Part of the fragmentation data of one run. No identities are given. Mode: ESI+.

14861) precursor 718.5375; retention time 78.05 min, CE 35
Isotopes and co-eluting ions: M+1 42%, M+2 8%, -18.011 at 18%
575.9995 | 222
577.1043 | 3354
577.7090 | 10000

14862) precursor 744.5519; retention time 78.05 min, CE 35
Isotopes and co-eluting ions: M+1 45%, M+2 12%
603.5870 | 10000
727.1069 | 254

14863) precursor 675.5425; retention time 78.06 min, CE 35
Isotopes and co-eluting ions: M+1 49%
343.4226 | 575
365.3784 | 951
411.4113 | 440
413.2427 | 362
432.0207 | 514
469.0995 | 733
491.2892 | 1412
526.2236 | 579
554.2347 | 2303
557.5378 | 1609
567.4450 | 359
570.9643 | 479
587.7173 | 632
591.4268 | 1306
602.0969 | 1235
626.5518 | 359
657.4481 | 10000
658.3846 | 655

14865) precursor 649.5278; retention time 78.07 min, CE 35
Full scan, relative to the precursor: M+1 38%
184.1279 | 10000
382.4444 | 1986
403.4572 | 1920
443.3752 | 980
451.1548 | 3662
468.8833 | 1312
512.6035 | 3757
535.3104 | 1687
631.5032 | 1742

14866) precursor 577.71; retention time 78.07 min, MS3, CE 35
176.8738 | 1196
201.3193 | 449
221.0812 | 1870
237.5935 | 2107
239.1112 | 3264
247.3466 | 4565
249.0520 | 482
265.2859 | 10000
313.3234 | 875
344.8242 | 450
389.0978 | 1003
503.4738 | 1106
521.8234 | 1661

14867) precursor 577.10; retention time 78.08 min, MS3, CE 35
165.0183 | 773
176.6681 | 603
180.9839 | 1188
201.1373 | 571
221.0426 | 963
237.4866 | 2764
239.1492 | 3823
247.3357 | 2834
251.3881 | 367
265.3342 | 10000
267.0134 | 337
285.1156 | 1277
294.4025 | 908
303.4550 | 470
307.4046 | 1224
321.1377 | 1333
323.5420 | 873
503.6186 | 4250

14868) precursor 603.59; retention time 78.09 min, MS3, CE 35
177.1158 | 1661
201.4972 | 367
224.9958 | 426
247.1494 | 3264
265.2193 | 10000
279.2370 | 881
321.3518 | 953
337.7505 | 464
339.2314 | 2090
347.5582 | 1688
511.5109 | 1208
529.6905 | 581
547.3849 | 822

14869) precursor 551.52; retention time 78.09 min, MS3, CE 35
165.2398 | 699
193.1026 | 351
211.0498 | 2654
221.0240 | 583
239.1926 | 10000
257.0478 | 1461
266.3906 | 701
267.2816 | 1240
286.4145 | 1054

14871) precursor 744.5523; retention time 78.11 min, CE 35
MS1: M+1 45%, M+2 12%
603.5067 | 10000
727.3244 | 385

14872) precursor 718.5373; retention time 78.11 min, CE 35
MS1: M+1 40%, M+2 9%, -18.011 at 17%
577.5416 | 10000
578.5116 | 4204

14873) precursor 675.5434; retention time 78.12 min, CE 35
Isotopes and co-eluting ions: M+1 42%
292.7289 | 457
392.4475 | 519
431.5134 | 555
438.2812 | 848
491.2217 | 884
502.0386 | 1068
513.4503 | 601
545.4764 | 751
569.8960 | 800
585.2061 | 732
586.3319 | 858
588.4210 | 812
598.4669 | 1055
626.3866 | 592
629.9304 | 682
631.2623 | 762
632.5490 | 540
657.5063 | 10000

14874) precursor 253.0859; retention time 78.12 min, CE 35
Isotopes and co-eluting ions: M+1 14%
112.8659 | 657
137.1579 | 803
143.0314 | 885
151.0049 | 8359
151.9678 | 1238
153.0474 | 505
169.0651 | 569
175.0037 | 945
182.0903 | 560
189.1778 | 1133
207.1423 | 522
214.9902 | 627
217.2209 | 539
225.1066 | 1404
232.8445 | 1672
235.2178 | 10000
238.2387 | 1340
244.1976 | 886

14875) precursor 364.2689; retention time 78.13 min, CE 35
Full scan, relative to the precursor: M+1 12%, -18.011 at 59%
112.9581 | 10000
127.1185 | 5093
129.0637 | 3813
133.0060 | 4080
138.8330 | 3645
153.0288 | 3154
177.1027 | 2605
183.1733 | 3330
194.9548 | 3081
222.0494 | 2357
225.2545 | 3035
229.8122 | 2115
314.8440 | 1860
323.1446 | 1709
328.1949 | 3767
343.4229 | 1853
346.4088 | 9443
347.0320 | 4417

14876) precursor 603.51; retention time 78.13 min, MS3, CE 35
177.6436 | 399
193.3353 | 210
201.2654 | 201
208.8749 | 486
233.0345 | 316
246.8456 | 562
247.5216 | 1047
263.5045 | 274
265.3179 | 10000
280.3273 | 327
321.1870 | 1259
337.2736 | 508
339.4513 | 3958
340.5226 | 499
493.9893 | 731
529.5085 | 385
547.3816 | 502
567.7811 | 493

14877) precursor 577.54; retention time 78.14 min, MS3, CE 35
167.0332 | 679
177.3294 | 974
193.0471 | 651
212.1886 | 289
221.1733 | 1006
239.0183 | 4810
247.2933 | 2146
257.3674 | 695
265.2404 | 10000
267.2773 | 206
314.7875 | 267
321.2976 | 1421
357.0754 | 563
391.6597 | 351
503.7853 | 2365

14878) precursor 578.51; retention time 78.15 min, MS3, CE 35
162.9804 | 718
173.2747 | 1198
178.6903 | 798
179.3568 | 556
219.1980 | 678
237.1776 | 1500
238.9807 | 3804
240.1609 | 1843
247.1044 | 1182
265.2607 | 10000
266.3127 | 1628
285.7549 | 742
293.3279 | 870
297.3837 | 615
321.2664 | 3672
339.5037 | 842
503.7007 | 2935
504.5582 | 554

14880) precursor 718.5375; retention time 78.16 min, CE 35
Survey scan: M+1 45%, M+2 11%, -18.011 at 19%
577.5778 | 10000
578.5444 | 4785

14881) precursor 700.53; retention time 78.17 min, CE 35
266.2840 | 1180
336.7823 | 383
362.3473 | 139
364.3739 | 10000
575.6253 | 221
646.6050 | 128
673.9352 | 360
682.5556 | 663
683.3801 | 1956

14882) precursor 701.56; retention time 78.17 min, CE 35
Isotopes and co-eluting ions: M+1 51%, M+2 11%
221.8608 | 684
267.2949 | 930
337.3929 | 1746
355.2872 | 150
362.7999 | 261
364.3085 | 10000
365.3873 | 4758
539.4342 | 313
548.8126 | 497
560.4332 | 676
575.3436 | 534
629.2886 | 174
657.2857 | 259
658.4572 | 161
667.4084 | 397
682.8149 | 590
683.7534 | 3057
684.5948 | 1694

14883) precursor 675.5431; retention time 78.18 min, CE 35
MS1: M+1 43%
263.2773 | 951
358.6804 | 877
426.1537 | 515
451.1427 | 984
535.6455 | 508
573.9794 | 621
587.7010 | 1026
602.2192 | 1320
605.4868 | 983
608.4946 | 1426
610.8583 | 792
626.9588 | 741
633.6541 | 638
644.6646 | 747
648.4797 | 884
657.4512 | 1019
658.5237 | 10000
664.8665 | 1790

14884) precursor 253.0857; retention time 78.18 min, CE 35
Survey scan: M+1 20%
109.1186 | 411
122.9879 | 1069
124.8451 | 464
129.0571 | 2413
137.0140 | 574
151.0322 | 10000
152.1258 | 1636
195.1883 | 1181
197.0646 | 2296
207.1635 | 1659
211.2458 | 1570
217.2299 | 2839
225.2695 | 2688
232.1259 | 578
232.8050 | 531
234.1144 | 1071
235.2066 | 7471
237.7912 | 5615

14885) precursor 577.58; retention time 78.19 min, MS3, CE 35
163.1115 | 1180
179.0287 | 643
264.8527 | 3689
265.5169 | 10000
321.8724 | 768
503.7468 | 1423

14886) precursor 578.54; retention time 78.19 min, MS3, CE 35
181.3215 | 746
210.1873 | 392
221.3108 | 806
238.9756 | 1025
240.2095 | 1371
247.0337 | 1418
248.5748 | 593
257.2321 | 1182
265.2346 | 10000
266.2697 | 4453
297.2651 | 422
298.4728 | 424
303.6297 | 439
313.1410 | 427
321.3447 | 2234
405.5242 | 422
503.5476 | 1204
521.9272 | 1022

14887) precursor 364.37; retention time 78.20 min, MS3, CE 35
266.3163 | 10000

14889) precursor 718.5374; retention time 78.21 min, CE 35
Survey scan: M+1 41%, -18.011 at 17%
577.5607 | 10000
578.5526 | 3259

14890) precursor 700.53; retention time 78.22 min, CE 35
266.3068 | 873
337.3826 | 2350
364.2872 | 10000
559.5087 | 173
595.2276 | 198
634.7157 | 117
682.4235 | 996
683.3810 | 1035

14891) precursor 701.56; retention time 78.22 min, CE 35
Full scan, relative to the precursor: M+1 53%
250.8952 | 188
267.3209 | 295
289.3049 | 269
295.1588 | 235
313.2716 | 135
337.2952 | 2006
338.3469 | 572
364.2767 | 10000
365.3957 | 4055
495.2054 | 164
515.6622 | 182
568.2744 | 115
570.7946 | 129
576.1951 | 112
585.0281 | 109
640.5333 | 150
682.9225 | 843
683.8870 | 2690

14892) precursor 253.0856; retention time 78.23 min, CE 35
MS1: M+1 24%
105.0049 | 324
128.9727 | 770
134.9887 | 596
150.9658 | 10000
151.8821 | 941
156.9600 | 874
167.0397 | 451
170.1070 | 298
179.1529 | 852
195.1388 | 764
197.1823 | 763
198.9685 | 577
207.2126 | 356
211.2547 | 609
217.1971 | 891
225.1759 | 2014
235.1117 | 7988
238.2663 | 1781

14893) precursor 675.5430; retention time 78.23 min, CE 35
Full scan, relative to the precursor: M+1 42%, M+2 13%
262.9739 | 787
269.2217 | 1290
337.7103 | 986
358.9230 | 1434
453.1165 | 1392
467.0925 | 3308
506.3849 | 1487
535.4410 | 1019
540.9800 | 1382
557.5130 | 1124
560.4647 | 988
627.1920 | 889
632.2008 | 2323
641.6332 | 1619
645.5782 | 1580
658.2460 | 10000
658.9353 | 1179
660.9179 | 3108

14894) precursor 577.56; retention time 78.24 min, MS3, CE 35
209.3854 | 4121
237.0977 | 1862
265.2047 | 10000
310.8814 | 4021
521.6785 | 2001
525.5320 | 4341

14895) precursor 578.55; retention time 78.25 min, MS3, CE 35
165.2780 | 197
201.0159 | 366
206.8474 | 479
209.1610 | 396
220.6602 | 195
222.3873 | 390
237.3057 | 1416
239.0903 | 1888
239.9295 | 720
247.2608 | 3008
265.1653 | 10000
266.2196 | 1461
267.2295 | 568
321.3928 | 574
503.5042 | 1401
504.8090 | 1149
508.8422 | 687
559.6554 | 399

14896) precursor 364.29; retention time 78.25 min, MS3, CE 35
266.3062 | 10000
266.9731 | 177
315.0966 | 531

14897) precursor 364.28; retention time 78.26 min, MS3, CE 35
266.3232 | 10000

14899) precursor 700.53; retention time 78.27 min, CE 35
266.3344 | 1503
295.1879 | 264
326.2179 | 124
337.3483 | 1613
353.3309 | 135
362.3365 | 445
364.3497 | 10000
390.4480 | 103
460.2609 | 199
575.5784 | 209
595.8647 | 175
651.3815 | 237
682.6498 | 1172
683.3845 | 1248

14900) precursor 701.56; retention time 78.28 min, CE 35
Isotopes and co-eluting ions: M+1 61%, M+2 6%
326.2884 | 684
358.1439 | 191
364.3151 | 10000
365.4142 | 2927
490.2758 | 177
495.5663 | 127
527.0892 | 253
552.5577 | 209
553.4500 | 289
559.6226 | 297
601.1586 | 411
614.1072 | 253
648.6076 | 635
657.5288 | 209
666.0130 | 357
682.7379 | 886
683.4566 | 2861
684.4059 | 1256

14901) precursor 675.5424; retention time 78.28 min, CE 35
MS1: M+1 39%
307.3796 | 1130
532.7109 | 2318
534.6055 | 1708
535.5912 | 2201
570.3610 | 4211
572.4622 | 1232
584.7283 | 1290
587.7089 | 1100
594.4994 | 1177
599.5554 | 964
601.6016 | 1573
618.7582 | 1887
631.8770 | 1528
640.8329 | 1782
658.2283 | 10000
659.1190 | 2690
661.2017 | 998
668.1779 | 3906

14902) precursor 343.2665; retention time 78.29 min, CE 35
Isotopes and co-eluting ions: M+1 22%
325.2972 | 10000
334.0664 | 139

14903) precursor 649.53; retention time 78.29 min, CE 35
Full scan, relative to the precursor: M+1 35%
184.0959 | 10000
331.2658 | 1420
351.3887 | 845
360.0500 | 901
395.2114 | 598
397.2101 | 1045
419.2868 | 688
443.3776 | 1379
508.5373 | 739
516.4621 | 790
525.5483 | 2354
546.3942 | 1526
559.0645 | 536
571.6968 | 1361
575.5579 | 622
577.4230 | 1539
587.5156 | 1119
631.5485 | 6914

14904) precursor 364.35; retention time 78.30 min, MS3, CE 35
266.3400 | 10000
312.5586 | 164

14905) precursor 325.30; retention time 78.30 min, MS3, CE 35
107.1461 | 372
123.0362 | 859
137.0230 | 556
142.9718 | 724
151.0352 | 698
157.0522 | 536
169.0888 | 627
173.0206 | 470
183.0021 | 766
185.0538 | 844
197.1135 | 1760
209.2736 | 454
211.2349 | 1978
225.0797 | 1016
247.1724 | 3223
279.2122 | 606
289.3859 | 601
307.2609 | 10000

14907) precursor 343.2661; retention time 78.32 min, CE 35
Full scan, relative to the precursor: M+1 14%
247.2999 | 103
307.3258 | 280
325.2505 | 10000

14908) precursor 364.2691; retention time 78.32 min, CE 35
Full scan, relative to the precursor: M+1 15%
115.0469 | 3137
119.0368 | 3833
123.0322 | 5991
147.1388 | 3918
165.0352 | 3735
169.2031 | 8262
177.1378 | 3154
206.0841 | 6763
217.1410 | 3306
236.7398 | 8096
294.3104 | 3574
295.2830 | 5337
305.2261 | 3967
307.3765 | 6553
315.1196 | 8462
327.2495 | 3320
333.3129 | 3591
354.8121 | 10000

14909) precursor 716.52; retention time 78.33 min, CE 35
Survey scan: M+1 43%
347.2322 | 113
575.5447 | 10000
614.0404 | 239
663.3856 | 213
675.3740 | 246
681.2668 | 206
698.3644 | 483

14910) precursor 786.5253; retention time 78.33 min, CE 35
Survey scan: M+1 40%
524.3698 | 245
601.5776 | 10000
603.3939 | 351
659.2954 | 342
687.8999 | 354
697.0968 | 141
710.1895 | 364
710.8177 | 729
711.7933 | 596
743.1419 | 148
747.3825 | 175

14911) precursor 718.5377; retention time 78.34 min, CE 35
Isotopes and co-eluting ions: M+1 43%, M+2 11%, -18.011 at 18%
577.6523 | 1093
578.5399 | 10000
579.5737 | 4753
674.4584 | 141
685.5823 | 107
702.4089 | 271

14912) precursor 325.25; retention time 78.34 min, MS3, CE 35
109.1311 | 433
129.0566 | 479
143.0947 | 502
155.0870 | 447
164.9681 | 1199
168.9478 | 1273
171.0987 | 433
173.0250 | 835
183.0995 | 458
185.2001 | 604
197.1381 | 701
211.0172 | 1279
225.0801 | 1146
247.3323 | 3044
255.4303 | 544
279.3759 | 420
289.3614 | 787
307.2176 | 10000

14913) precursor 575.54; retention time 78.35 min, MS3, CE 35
189.1528 | 789
231.4508 | 779
237.2018 | 3162
239.2114 | 1230
245.1704 | 542
247.4806 | 1774
265.3958 | 2100
339.5736 | 10000
391.5760 | 839
451.4637 | 1327
501.6358 | 1810

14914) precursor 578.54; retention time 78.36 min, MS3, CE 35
239.3065 | 5264
240.2548 | 3484
247.9864 | 1115
251.2825 | 2717
265.3580 | 806
266.2931 | 10000
267.3639 | 2014
308.5776 | 1129
313.6232 | 1045
323.5319 | 1449
420.5222 | 1855
504.2917 | 1531

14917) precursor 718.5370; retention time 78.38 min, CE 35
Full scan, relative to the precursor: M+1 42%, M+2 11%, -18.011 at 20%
464.8775 | 233
577.6619 | 1708
578.5175 | 10000
579.5696 | 6831
622.8426 | 109
701.6785 | 197
702.5370 | 357
708.3391 | 200

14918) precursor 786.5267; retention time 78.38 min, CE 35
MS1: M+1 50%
412.2373 | 194
437.9761 | 228
443.5215 | 118
558.3082 | 174
599.6898 | 162
601.5590 | 10000
602.1829 | 168
645.4827 | 112
650.8972 | 155
688.5753 | 289
696.0395 | 145
703.2846 | 166
739.9782 | 145

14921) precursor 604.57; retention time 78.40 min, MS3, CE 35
173.0279 | 479
192.2315 | 891
237.2159 | 613
237.8496 | 851
248.4632 | 674
265.3432 | 10000
266.4331 | 2588
340.4692 | 3020
494.3778 | 750
530.0949 | 835
530.8664 | 648

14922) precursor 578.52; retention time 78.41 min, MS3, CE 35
177.3413 | 2239
219.5341 | 4290
239.9554 | 5425
265.1956 | 10000
266.5961 | 7510

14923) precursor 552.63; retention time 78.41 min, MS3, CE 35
165.2810 | 3608
240.1550 | 4897
262.3376 | 1481
267.7031 | 3042
268.3116 | 2720
294.3356 | 10000

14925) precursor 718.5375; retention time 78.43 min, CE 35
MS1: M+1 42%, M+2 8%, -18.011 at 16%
577.6055 | 10000

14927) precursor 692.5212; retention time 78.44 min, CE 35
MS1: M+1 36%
396.2634 | 273
549.5807 | 162
551.0665 | 1885
551.6903 | 10000
613.2194 | 182
644.2631 | 143
674.1188 | 339

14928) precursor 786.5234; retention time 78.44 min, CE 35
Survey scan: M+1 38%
390.8579 | 120
472.2356 | 154
522.9775 | 352
542.3608 | 112
586.4730 | 139
599.9396 | 112
601.5031 | 10000
625.4916 | 114
654.9865 | 136
699.7161 | 109
710.4666 | 181
746.9267 | 487
767.6526 | 113
768.3044 | 135
774.4639 | 325

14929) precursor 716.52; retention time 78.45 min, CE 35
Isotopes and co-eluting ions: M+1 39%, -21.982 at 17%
282.2306 | 104
521.9053 | 164
568.8755 | 126
575.4689 | 10000
614.0806 | 105
633.0386 | 123
639.1559 | 126
648.2872 | 105
672.5296 | 585
673.4691 | 121
680.0576 | 127
681.0969 | 231
688.7985 | 102
698.3072 | 242
699.2756 | 488

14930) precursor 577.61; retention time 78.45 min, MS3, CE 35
205.2138 | 270
215.1283 | 299
221.2740 | 1086
231.3895 | 460
237.0378 | 950
239.0979 | 10000
247.4927 | 2056
248.7998 | 728
265.3368 | 9438
267.2184 | 1417
293.3028 | 184
297.5436 | 1851
317.5067 | 732
321.4013 | 1840
339.6411 | 511
403.6003 | 323
503.7012 | 2881
520.9996 | 550

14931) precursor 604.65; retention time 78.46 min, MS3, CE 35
177.3328 | 1761
247.2735 | 6943
248.2414 | 5796
264.9470 | 10000
266.0200 | 9678
303.3048 | 1061
321.5640 | 1593
322.6126 | 6680
339.0513 | 793
339.7975 | 1511
340.4471 | 6641
512.6533 | 797
530.7559 | 2676
548.9935 | 1158

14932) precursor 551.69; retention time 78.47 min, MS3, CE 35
165.0148 | 3860
210.8283 | 4182
211.4523 | 1125
221.2955 | 1176
237.2311 | 1610
239.1283 | 10000
267.1617 | 4246
279.7214 | 1517
314.4860 | 779
341.7167 | 829
378.9292 | 1138
533.6755 | 1803

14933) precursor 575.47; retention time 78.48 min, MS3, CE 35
164.8073 | 5684
265.4008 | 10000
313.4252 | 3162
377.2726 | 2023

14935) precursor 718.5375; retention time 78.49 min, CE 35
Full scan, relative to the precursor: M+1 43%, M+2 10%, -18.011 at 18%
576.9057 | 1382
577.5781 | 10000

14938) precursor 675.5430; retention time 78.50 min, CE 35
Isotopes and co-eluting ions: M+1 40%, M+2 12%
445.3741 | 4780
493.1995 | 2406
587.9214 | 2991
598.5850 | 1035
657.6371 | 10000
660.8395 | 2249

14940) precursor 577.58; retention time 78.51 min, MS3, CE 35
208.7773 | 529
237.2306 | 1956
239.2663 | 6689
247.0643 | 3374
249.4810 | 264
265.2385 | 10000
285.3179 | 890
303.5148 | 497
313.3875 | 1489
321.4402 | 2620
323.0763 | 996
338.8873 | 594
340.3773 | 1023
365.1296 | 627
503.0806 | 601
541.6385 | 852

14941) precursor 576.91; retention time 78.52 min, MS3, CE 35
164.9449 | 285
179.1562 | 1284
191.3757 | 485
219.3467 | 1035
221.2837 | 258
239.1228 | 9785
245.3409 | 466
247.4631 | 1930
248.5137 | 570
265.2362 | 10000
265.8546 | 464
266.8302 | 381
294.5246 | 595
314.3161 | 284
321.3564 | 2195
341.1022 | 804
391.6050 | 824
503.3852 | 3735

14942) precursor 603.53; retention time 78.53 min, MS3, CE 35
170.8380 | 135
177.2451 | 269
233.5123 | 158
237.3739 | 143
247.2605 | 1569
265.2892 | 10000
272.3853 | 208
279.1692 | 152
321.2220 | 1687
321.8876 | 223
339.2689 | 2815
393.5742 | 369
411.6715 | 474
511.3940 | 401
529.6359 | 1104
547.4194 | 297

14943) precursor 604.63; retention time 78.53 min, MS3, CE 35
221.7016 | 1112
237.9993 | 3618
248.3214 | 1504
251.0598 | 1791
256.4229 | 1855
265.3287 | 10000
266.2345 | 9692
278.5761 | 834
303.1933 | 1609
321.3934 | 1669
322.5846 | 1129
339.4120 | 4380
340.4917 | 3113
359.5635 | 1722
402.5144 | 1015
418.3811 | 1521
530.7986 | 3518
586.4073 | 1229

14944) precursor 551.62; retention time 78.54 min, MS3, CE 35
165.2172 | 5981
190.2339 | 2769
192.9653 | 3044
210.9095 | 3601
238.6225 | 10000
239.2551 | 9224
257.2991 | 1552
267.1333 | 5137
295.9135 | 4766
315.3610 | 3635

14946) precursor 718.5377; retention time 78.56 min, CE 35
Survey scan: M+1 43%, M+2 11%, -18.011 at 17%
577.4722 | 10000

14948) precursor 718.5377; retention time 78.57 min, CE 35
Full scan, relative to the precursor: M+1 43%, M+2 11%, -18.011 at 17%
577.5823 | 10000
578.5439 | 4004

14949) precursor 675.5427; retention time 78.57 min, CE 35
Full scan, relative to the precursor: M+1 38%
462.4980 | 1793
564.1719 | 1345
595.1035 | 4189
615.4957 | 4741
638.2020 | 6831
640.6832 | 4497
657.5755 | 10000

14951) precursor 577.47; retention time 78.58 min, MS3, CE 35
193.9338 | 305
208.9608 | 242
219.1771 | 348
221.2356 | 390
237.4028 | 732
238.9658 | 2095
247.4001 | 1500
257.3429 | 264
265.2812 | 10000
283.0595 | 303
285.1333 | 177
295.2750 | 784
297.5877 | 232
321.0625 | 1161
339.2213 | 301
502.4926 | 366
503.5445 | 1086
521.3801 | 340

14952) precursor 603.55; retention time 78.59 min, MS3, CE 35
189.0514 | 347
219.0262 | 316
233.1207 | 723
247.1597 | 4111
265.3256 | 10000
339.3856 | 1100
340.6829 | 453
459.4674 | 604
529.2277 | 1469
529.8735 | 1383

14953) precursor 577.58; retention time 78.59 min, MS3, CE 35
173.2102 | 472
179.1023 | 2678
189.2201 | 845
191.1361 | 378
205.2762 | 936
218.8686 | 463
221.3281 | 887
236.9344 | 1190
239.2297 | 2659
247.2818 | 3269
248.5184 | 1421
265.3356 | 10000
267.0497 | 556
321.5581 | 736
323.7009 | 283
503.6569 | 2869

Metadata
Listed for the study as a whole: food metagenome, blank sample
Acquired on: LTQ-FT (Thermo Fisher Scientific)
This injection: food: Cheeses (processed); organism: food metagenome
Data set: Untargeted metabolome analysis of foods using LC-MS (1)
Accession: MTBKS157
